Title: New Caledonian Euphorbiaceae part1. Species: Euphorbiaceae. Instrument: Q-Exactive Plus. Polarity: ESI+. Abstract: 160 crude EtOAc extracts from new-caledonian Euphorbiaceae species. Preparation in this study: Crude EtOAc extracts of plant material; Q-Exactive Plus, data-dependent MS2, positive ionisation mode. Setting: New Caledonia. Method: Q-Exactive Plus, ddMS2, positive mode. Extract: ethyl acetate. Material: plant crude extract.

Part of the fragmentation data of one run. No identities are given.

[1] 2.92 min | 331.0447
271.023 12%, 285.853 2%, 299.018 100%, 300.022 11%, 315.013 10%, 316.020 52%, 317.025 3%, 331.044 56%

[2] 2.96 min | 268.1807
64.038 7%, 74.097 100%, 75.100 9%, 175.123 12%, 176.127 3%, 195.092 44%, 196.095 14%, 268.181 11%

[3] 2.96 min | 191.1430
61.011 10%, 67.055 14%, 71.050 29%, 81.070 9%, 85.065 17%, 93.070 13%, 95.049 10%, 95.086 12%, 97.065 10%, 105.070 19%, 105.963 7%, 107.086 67%, 109.065 7%, 109.101 62%, 119.085 9%, 121.065 9%, 121.101 57%, 123.080 20%, 131.085 35%, 133.101 40%, 135.080 25%, 145.101 15%, 147.117 26%, 149.096 10%, 149.132 17%, 150.951 8%, 173.132 50%, 191.143 100%

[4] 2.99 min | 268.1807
74.097 100%, 95.086 2%, 175.123 10%, 195.091 48%, 196.096 2%, 268.181 12%

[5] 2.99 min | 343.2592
98.097 12%, 114.091 100%, 115.095 3%, 132.102 10%, 227.175 5%, 228.159 22%, 245.186 7%

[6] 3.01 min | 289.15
92.049 2%, 94.065 10%, 195.091 100%, 196.095 22%, 289.152 22%

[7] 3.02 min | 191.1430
61.011 8%, 67.055 9%, 69.070 7%, 71.050 21%, 81.070 8%, 85.065 8%, 93.070 7%, 95.049 10%, 95.086 10%, 105.070 16%, 105.963 9%, 107.086 45%, 109.065 18%, 109.101 80%, 119.085 9%, 121.065 7%, 121.101 36%, 123.080 16%, 131.085 37%, 133.101 32%, 135.080 61%, 145.101 10%, 147.117 19%, 149.096 12%, 149.133 15%, 158.108 7%, 173.132 61%, 191.143 100%

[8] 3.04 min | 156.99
53.940 8%, 72.938 4%, 74.938 24%, 78.997 9%, 90.948 2%, 92.948 9%, 97.008 30%, 106.992 65%, 110.071 5%, 113.964 5%, 114.966 5%, 115.964 77%, 125.002 100%, 126.955 10%, 133.950 5%, 133.974 17%, 144.966 4%

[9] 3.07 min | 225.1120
63.896 22%, 79.055 4%, 93.070 24%, 95.086 4%, 100.113 2%, 105.070 9%, 107.086 68%, 108.088 3%, 109.101 7%, 119.086 6%, 121.065 15%, 133.101 58%, 135.117 74%, 136.120 6%, 137.096 4%, 151.111 9%, 156.975 4%, 161.096 56%, 162.099 3%, 165.006 13%, 165.054 3%, 178.957 3%, 179.106 100%, 179.143 3%, 180.110 10%, 192.909 5%, 220.906 2%, 225.112 4%

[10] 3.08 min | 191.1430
61.011 22%, 69.034 18%, 71.050 13%, 81.070 8%, 95.086 8%, 105.070 7%, 105.963 26%, 107.086 43%, 109.065 13%, 109.102 30%, 119.085 7%, 121.065 7%, 121.101 28%, 123.080 6%, 131.085 37%, 133.101 57%, 135.080 33%, 135.116 19%, 145.101 7%, 147.117 15%, 149.096 17%, 149.132 23%, 150.951 16%, 163.147 7%, 168.962 8%, 173.132 42%, 186.936 6%, 191.143 100%

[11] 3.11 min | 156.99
53.940 7%, 72.938 4%, 73.938 2%, 74.938 23%, 78.997 11%, 92.948 9%, 97.008 31%, 106.992 66%, 110.071 6%, 113.964 4%, 114.965 3%, 115.964 82%, 125.002 100%, 126.955 10%, 133.950 6%, 133.974 18%, 144.966 4%, 151.960 3%

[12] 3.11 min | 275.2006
55.055 5%, 67.055 20%, 69.070 7%, 79.022 6%, 79.054 6%, 81.070 12%, 91.054 11%, 93.070 11%, 95.086 13%, 102.917 6%, 105.070 67%, 107.085 13%, 114.091 7%, 119.085 36%, 121.101 8%, 131.086 9%, 133.101 57%, 145.101 8%, 147.117 54%, 149.096 5%, 159.116 12%, 160.104 5%, 161.132 26%, 183.137 6%, 208.883 10%, 225.046 7%, 226.893 13%, 275.199 100%

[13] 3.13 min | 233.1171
79.054 7%, 119.086 9%, 128.062 10%, 129.070 11%, 137.059 11%, 141.070 29%, 143.085 63%, 145.101 12%, 151.075 11%, 155.085 10%, 157.064 16%, 158.072 9%, 160.052 8%, 169.064 31%, 170.072 15%, 171.080 100%, 172.085 15%, 173.095 15%, 174.067 43%, 175.075 73%, 186.067 32%, 187.074 17%, 188.083 58%, 189.090 53%, 201.091 89%, 202.095 11%, 203.106 89%, 204.110 11%

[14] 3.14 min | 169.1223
55.055 2%, 57.070 2%, 67.055 7%, 71.050 40%, 71.086 53%, 81.070 15%, 85.065 4%, 87.945 2%, 99.081 40%, 109.101 2%, 117.960 3%, 123.117 2%, 128.951 11%, 128.971 2%, 141.054 4%, 141.127 100%, 142.131 7%, 146.961 4%, 146.982 4%

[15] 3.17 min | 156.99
53.940 8%, 72.938 4%, 73.938 2%, 74.938 24%, 78.997 12%, 88.953 2%, 92.948 10%, 97.008 34%, 105.955 2%, 106.992 67%, 110.071 6%, 113.964 4%, 114.967 4%, 115.964 90%, 116.972 2%, 125.002 100%, 126.955 11%, 133.950 5%, 133.974 21%, 144.966 5%, 151.960 2%

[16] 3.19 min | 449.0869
149.023 10%, 153.018 80%, 154.021 2%, 179.034 8%, 191.035 2%, 203.034 3%, 215.069 13%, 219.029 2%, 231.065 13%, 243.065 10%, 267.065 30%, 268.069 3%, 295.059 100%, 296.063 12%, 297.075 60%, 298.079 7%, 313.033 2%, 323.054 84%, 324.057 12%, 343.044 2%, 355.045 5%

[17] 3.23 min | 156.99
53.940 8%, 72.938 4%, 74.938 24%, 78.997 12%, 92.948 9%, 97.008 32%, 106.992 62%, 110.071 6%, 113.964 4%, 114.966 3%, 115.964 79%, 125.002 100%, 126.955 10%, 133.950 7%, 133.974 20%, 144.966 4%, 151.961 3%

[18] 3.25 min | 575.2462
114.092 10%, 139.073 2%, 159.041 100%, 160.045 13%, 185.042 13%, 275.124 2%, 322.102 3%, 393.149 4%, 397.160 2%, 407.167 39%, 408.170 10%, 413.192 33%, 575.246 79%

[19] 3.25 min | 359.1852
103.054 5%, 114.091 3%, 131.049 19%, 133.065 22%, 135.080 13%, 137.060 100%, 138.067 5%, 151.075 4%, 157.064 4%, 163.075 47%, 175.076 12%, 176.080 3%, 188.082 4%, 189.091 20%, 271.189 3%

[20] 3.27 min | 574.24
114.092 3%, 139.073 2%, 159.041 100%, 160.045 3%, 185.042 7%, 322.101 3%, 393.152 4%, 397.161 3%, 407.168 58%, 408.171 4%, 413.192 14%, 437.178 2%, 559.211 3%

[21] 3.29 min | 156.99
53.940 7%, 72.938 4%, 74.938 24%, 78.997 11%, 90.948 2%, 92.948 8%, 97.008 30%, 106.992 65%, 110.071 6%, 113.964 4%, 114.965 3%, 115.964 85%, 125.002 100%, 126.955 10%, 133.950 5%, 133.974 22%, 144.966 3%, 151.961 2%

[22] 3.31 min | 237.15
52.932 2%, 55.935 56%, 61.012 3%, 67.055 3%, 80.074 2%, 83.049 2%, 95.086 5%, 105.070 3%, 109.101 3%, 111.044 6%, 119.086 3%, 121.926 3%, 135.116 3%, 169.933 36%, 170.933 3%, 183.912 61%, 185.927 6%, 201.922 44%, 203.938 28%, 213.922 100%, 214.922 6%, 219.932 5%, 231.933 12%, 237.146 23%

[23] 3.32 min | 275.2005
55.055 25%, 67.055 27%, 69.070 27%, 79.055 18%, 81.070 34%, 91.054 44%, 93.070 39%, 95.086 42%, 105.070 72%, 107.086 32%, 109.101 22%, 119.086 74%, 121.101 22%, 131.085 30%, 133.101 100%, 135.116 10%, 145.101 30%, 147.117 78%, 149.095 22%, 159.117 22%, 161.132 24%, 173.132 11%, 202.085 52%, 208.883 17%, 226.893 10%, 230.117 22%, 257.189 10%, 275.200 100%

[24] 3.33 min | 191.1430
61.011 6%, 69.070 2%, 81.070 5%, 93.070 7%, 95.049 9%, 95.086 9%, 97.065 4%, 105.070 5%, 105.963 8%, 107.086 20%, 109.065 5%, 109.101 8%, 117.070 2%, 121.101 15%, 123.080 4%, 131.085 14%, 133.101 13%, 135.080 100%, 135.116 6%, 136.084 7%, 145.101 7%, 147.117 12%, 149.096 8%, 149.132 8%, 150.951 9%, 173.132 21%, 191.143 46%

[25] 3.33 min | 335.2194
65.081 26%, 277.176 33%, 278.182 5%, 285.111 4%, 317.208 25%, 318.135 4%, 335.218 100%

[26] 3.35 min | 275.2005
55.055 20%, 67.055 26%, 69.070 25%, 79.055 26%, 81.070 43%, 83.086 14%, 91.054 40%, 93.070 34%, 95.086 27%, 105.070 76%, 107.086 38%, 109.065 11%, 109.101 22%, 119.086 62%, 121.101 20%, 131.086 25%, 133.101 100%, 134.104 14%, 135.117 11%, 145.101 27%, 147.117 50%, 149.096 16%, 151.111 12%, 159.117 19%, 161.133 15%, 163.111 16%, 173.133 10%, 275.200 63%

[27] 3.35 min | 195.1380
55.935 14%, 61.011 19%, 67.055 57%, 69.070 24%, 72.937 14%, 79.055 32%, 81.034 19%, 81.070 100%, 83.086 14%, 90.948 28%, 91.055 32%, 93.070 64%, 95.086 49%, 105.917 18%, 107.086 37%, 117.070 17%, 118.925 29%, 121.101 18%, 131.085 19%, 133.101 49%, 135.117 63%, 136.935 20%, 149.132 24%, 159.116 29%, 166.995 14%, 177.127 22%, 185.005 15%, 195.138 28%

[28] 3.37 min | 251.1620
67.055 10%, 69.070 5%, 72.937 5%, 73.047 5%, 79.055 5%, 81.070 11%, 90.949 5%, 91.058 15%, 93.070 8%, 95.049 9%, 95.086 10%, 105.070 7%, 107.086 7%, 109.065 7%, 109.101 11%, 131.086 5%, 133.101 7%, 155.001 5%, 155.975 5%, 173.133 7%, 191.142 5%, 191.180 6%, 229.075 4%, 233.152 9%, 251.162 100%

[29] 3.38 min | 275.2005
55.055 17%, 67.055 25%, 69.070 19%, 79.055 24%, 81.070 39%, 83.086 12%, 91.055 35%, 93.070 36%, 95.086 28%, 97.065 14%, 105.070 65%, 107.086 43%, 109.101 16%, 117.070 12%, 119.086 63%, 121.101 22%, 131.085 25%, 133.101 100%, 135.117 14%, 137.096 13%, 145.101 26%, 147.117 48%, 149.096 13%, 159.117 26%, 161.132 16%, 163.111 16%, 257.190 12%, 275.200 73%

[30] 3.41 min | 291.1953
55.055 20%, 57.034 15%, 67.055 24%, 69.070 18%, 79.055 19%, 81.070 42%, 83.050 28%, 91.055 18%, 93.070 28%, 95.086 31%, 97.101 17%, 105.070 29%, 107.049 42%, 107.086 32%, 109.102 16%, 117.070 14%, 119.086 32%, 121.065 30%, 121.101 20%, 131.085 26%, 133.101 33%, 135.080 100%, 145.101 21%, 147.081 26%, 149.096 26%, 161.096 27%, 273.185 33%, 291.195 68%

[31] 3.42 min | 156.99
53.940 7%, 72.938 5%, 74.938 31%, 78.997 11%, 88.953 2%, 90.948 2%, 92.948 11%, 97.008 29%, 106.992 64%, 110.071 5%, 113.964 5%, 114.966 4%, 115.964 100%, 116.972 2%, 125.002 97%, 126.955 10%, 131.974 2%, 133.950 4%, 133.974 23%, 144.966 4%, 151.960 2%

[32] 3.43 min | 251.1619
67.055 6%, 68.950 6%, 69.071 12%, 81.033 5%, 81.070 12%, 91.058 16%, 93.070 15%, 95.049 10%, 95.086 14%, 105.070 8%, 107.085 10%, 109.065 6%, 109.101 9%, 119.085 10%, 121.064 6%, 121.101 6%, 148.003 6%, 177.053 7%, 204.928 13%, 222.940 7%, 227.087 7%, 233.154 8%, 251.162 100%

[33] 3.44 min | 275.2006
55.055 27%, 64.918 16%, 64.921 20%, 67.055 27%, 69.070 19%, 79.055 24%, 81.070 50%, 83.086 20%, 91.055 39%, 93.070 42%, 95.086 30%, 105.070 86%, 107.086 32%, 109.101 20%, 119.085 87%, 121.101 25%, 131.085 34%, 133.101 97%, 135.080 11%, 145.101 34%, 147.116 70%, 149.095 14%, 159.117 25%, 161.132 17%, 163.111 21%, 226.893 24%, 257.191 10%, 275.200 100%

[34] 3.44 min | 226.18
55.055 27%, 57.071 24%, 67.055 26%, 69.070 37%, 79.055 11%, 81.070 65%, 83.086 79%, 86.060 12%, 93.070 26%, 95.086 58%, 97.065 14%, 97.101 50%, 100.076 19%, 107.086 43%, 109.101 12%, 111.081 20%, 114.091 14%, 121.101 43%, 123.117 11%, 124.112 21%, 125.096 12%, 138.128 12%, 163.148 63%, 173.132 17%, 180.174 100%, 181.158 13%, 198.185 13%, 226.180 39%

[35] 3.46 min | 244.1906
55.055 12%, 67.055 54%, 78.014 14%, 81.070 56%, 83.086 23%, 93.070 15%, 95.086 44%, 97.101 24%, 107.085 28%, 109.101 24%, 121.101 14%, 125.096 23%, 145.101 17%, 147.116 23%, 149.131 17%, 163.148 51%, 180.174 63%, 198.185 15%, 210.883 18%, 226.180 100%

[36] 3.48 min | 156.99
53.940 6%, 72.938 5%, 73.938 2%, 74.938 31%, 78.997 11%, 90.948 2%, 92.948 10%, 97.008 28%, 106.992 58%, 110.071 4%, 113.964 4%, 114.966 4%, 115.964 100%, 125.002 94%, 126.955 9%, 133.950 5%, 133.974 22%, 144.966 4%

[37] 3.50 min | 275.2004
55.055 8%, 67.055 11%, 69.070 13%, 79.022 7%, 79.055 10%, 81.070 38%, 83.086 10%, 91.054 37%, 93.070 24%, 95.086 26%, 105.070 69%, 107.086 38%, 109.065 10%, 109.101 10%, 119.085 66%, 121.101 14%, 129.070 7%, 131.085 13%, 133.101 97%, 145.101 32%, 147.117 82%, 149.096 9%, 159.117 11%, 161.132 9%, 173.133 10%, 208.883 9%, 226.893 25%, 275.200 100%

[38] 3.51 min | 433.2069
55.055 6%, 83.050 7%, 101.060 4%, 111.044 24%, 127.075 6%, 129.054 2%, 155.070 100%, 156.073 6%, 173.080 21%, 217.107 6%

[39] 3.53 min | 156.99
53.940 6%, 72.938 6%, 73.938 3%, 74.938 29%, 78.997 12%, 92.948 9%, 97.008 28%, 106.992 63%, 110.071 6%, 113.964 5%, 114.966 4%, 115.964 94%, 125.002 100%, 126.955 9%, 131.974 2%, 133.950 5%, 133.974 24%, 144.966 4%, 151.960 3%

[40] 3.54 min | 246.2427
57.070 2%, 57.980 1%, 70.066 4%, 70.069 1%, 88.076 11%, 102.091 4%, 106.086 12%, 119.086 1%, 123.117 1%, 133.101 1%, 147.117 1%, 155.975 1%, 168.917 1%, 185.964 1%, 186.927 1%, 201.127 1%, 202.216 1%, 203.809 1%, 211.918 1%, 228.232 10%, 246.242 100%

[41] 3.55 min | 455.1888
53.021 3%, 61.950 4%, 64.002 53%, 64.006 8%, 69.008 4%, 75.976 4%, 114.092 9%, 136.072 4%, 139.872 4%, 146.183 4%, 335.241 5%, 451.139 5%, 455.189 100%

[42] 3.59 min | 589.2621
114.091 2%, 130.945 2%, 139.073 5%, 150.076 2%, 159.041 35%, 185.042 4%, 233.785 2%, 243.743 2%, 259.129 7%, 322.103 2%, 363.192 2%, 398.220 2%, 407.168 3%, 411.174 4%, 426.199 4%, 427.209 90%, 428.213 13%, 437.177 3%, 473.129 2%, 574.239 4%, 583.016 2%, 589.261 100%

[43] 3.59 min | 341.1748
105.070 6%, 106.065 2%, 121.065 16%, 131.049 9%, 133.065 56%, 136.052 9%, 137.060 100%, 138.063 2%, 145.065 4%, 146.072 6%, 147.080 11%, 149.060 4%, 150.067 6%, 151.075 83%, 152.079 4%, 157.065 2%, 163.075 17%, 165.091 17%, 175.075 2%, 176.083 4%, 177.091 72%, 178.095 5%, 189.090 9%, 191.106 5%, 202.098 2%, 203.106 2%, 278.130 4%, 326.151 16%

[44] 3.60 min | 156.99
53.940 7%, 72.938 4%, 74.938 29%, 78.997 13%, 92.948 10%, 97.008 31%, 106.992 68%, 110.071 5%, 113.964 5%, 114.966 3%, 115.964 97%, 125.002 100%, 126.955 10%, 133.950 5%, 133.974 24%, 144.966 3%

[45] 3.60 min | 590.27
114.091 7%, 139.073 6%, 151.075 4%, 159.042 56%, 160.046 5%, 185.042 6%, 209.762 3%, 408.173 4%, 409.932 4%, 411.178 16%, 417.671 4%, 426.202 4%, 427.208 100%, 428.213 47%, 590.266 73%

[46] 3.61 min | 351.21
67.055 5%, 109.102 5%, 111.042 23%, 157.102 5%, 231.995 5%, 245.904 6%, 301.178 5%, 319.187 100%, 320.191 6%, 351.214 12%

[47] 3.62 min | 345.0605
285.039 11%, 286.009 3%, 301.034 4%, 312.025 3%, 313.034 100%, 314.039 14%, 315.013 9%, 329.029 7%, 330.036 89%, 331.040 10%, 345.060 73%

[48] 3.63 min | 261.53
51.935 6%, 55.935 13%, 84.960 6%, 93.071 7%, 94.933 6%, 105.069 7%, 107.086 6%, 114.972 8%, 128.950 44%, 146.961 24%, 173.977 6%, 205.984 8%, 213.989 13%, 214.989 87%, 222.000 77%, 223.995 54%, 225.996 12%, 231.006 100%

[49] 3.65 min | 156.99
53.940 8%, 72.938 5%, 74.938 29%, 78.997 12%, 92.948 11%, 97.008 29%, 106.992 64%, 110.071 5%, 113.964 5%, 114.967 4%, 115.964 99%, 116.973 3%, 125.002 100%, 126.956 10%, 133.950 5%, 133.974 25%, 144.966 4%, 151.960 3%

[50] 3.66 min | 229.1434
55.055 4%, 57.034 6%, 67.055 47%, 69.070 7%, 71.050 5%, 81.070 24%, 83.049 3%, 85.065 19%, 91.055 28%, 93.070 32%, 95.086 6%, 101.001 3%, 105.070 19%, 107.086 32%, 109.065 6%, 109.101 74%, 119.086 4%, 121.065 5%, 123.117 12%, 133.101 100%, 134.104 5%, 151.111 57%, 159.116 3%, 169.121 3%, 201.127 6%, 224.960 3%, 229.142 4%

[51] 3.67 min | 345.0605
64.055 11%, 285.039 10%, 301.033 5%, 312.026 4%, 313.034 96%, 314.038 14%, 315.013 13%, 329.029 8%, 330.036 100%, 331.040 9%, 345.060 78%
